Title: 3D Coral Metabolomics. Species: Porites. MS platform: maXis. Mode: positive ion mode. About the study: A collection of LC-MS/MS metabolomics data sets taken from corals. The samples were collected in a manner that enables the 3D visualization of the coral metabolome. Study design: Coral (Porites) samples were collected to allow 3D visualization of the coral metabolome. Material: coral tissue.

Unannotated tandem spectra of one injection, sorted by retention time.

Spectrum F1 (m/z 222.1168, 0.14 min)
m/z (Th)|Intensity %
84.980|14
100.977|15
110.962|27
118.988|21
127.976|34
128.973|16
136.002|20
136.998|20
146.984|18
154.011|22
163.996|63
164.993|100
165.993|23
183.004|16

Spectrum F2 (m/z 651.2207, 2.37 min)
m/z (Th)|Intensity %
120.004|11
155.086|12
245.134|11
337.104|100
338.106|31
338.177|15
369.049|12
389.067|16
445.661|13
460.043|11
512.011|12
544.927|11
564.926|12
580.074|16

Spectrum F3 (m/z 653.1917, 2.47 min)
m/z (Th)|Intensity %
133.053|13
163.068|15
180.086|13
236.929|13
239.140|13
248.059|15
337.107|100
338.110|24
338.901|18
339.117|13
461.092|15
467.122|13
544.032|13
632.987|16

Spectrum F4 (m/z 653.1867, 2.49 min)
m/z (Th)|Intensity %
161.063|16
243.026|13
284.930|11
327.116|12
337.107|100
337.155|16
339.119|23
344.088|22
410.113|13
410.907|14
456.163|11
464.997|12
474.731|13
495.956|12

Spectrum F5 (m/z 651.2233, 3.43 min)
m/z (Th)|Intensity %
147.065|14
169.147|14
231.093|12
264.086|13
298.107|15
310.111|14
319.094|14
337.109|100
338.113|17
339.157|14
348.965|12
365.133|14
378.208|13
524.204|14

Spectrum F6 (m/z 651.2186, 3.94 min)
m/z (Th)|Intensity %
151.008|15
174.089|17
204.078|14
205.158|13
231.066|13
337.104|100
337.156|15
338.110|20
339.109|15
340.253|15
407.063|16
439.246|15
456.676|16
462.147|18

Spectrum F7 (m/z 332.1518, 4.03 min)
m/z (Th)|Intensity %
54.064|11
97.996|13
105.033|100
106.040|10
117.072|9
141.067|11
149.061|95
153.023|12
166.074|11
181.071|11
214.083|12
232.923|11
303.188|9
327.080|11

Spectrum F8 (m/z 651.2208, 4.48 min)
m/z (Th)|Intensity %
181.101|9
252.086|11
278.066|11
283.204|9
311.050|9
317.134|9
336.756|10
337.107|100
338.112|17
353.143|12
407.091|11
443.012|10
459.232|11
607.869|10

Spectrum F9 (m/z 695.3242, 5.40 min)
m/z (Th)|Intensity %
145.009|11
159.117|11
163.146|11
163.167|11
198.909|12
259.211|14
265.020|11
277.207|11
329.194|13
421.129|12
517.775|14
533.278|22
560.964|12
695.327|100

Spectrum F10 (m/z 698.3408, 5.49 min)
m/z (Th)|Intensity %
113.944|10
149.133|11
171.122|10
184.069|13
233.930|12
314.266|10
329.204|10
337.106|27
365.099|10
382.003|10
432.970|12
535.292|37
536.301|23
698.345|100

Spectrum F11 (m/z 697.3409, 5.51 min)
m/z (Th)|Intensity %
148.062|9
211.074|8
233.101|8
241.194|9
262.167|10
271.034|8
332.176|11
337.104|9
389.239|8
471.039|8
500.107|11
614.957|8
641.305|7
697.342|100

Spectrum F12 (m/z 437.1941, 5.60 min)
m/z (Th)|Intensity %
114.092|10
136.082|20
144.992|10
226.882|11
239.952|11
243.025|11
295.129|11
303.121|20
304.146|10
316.172|9
328.368|10
358.027|25
393.270|9
437.195|100
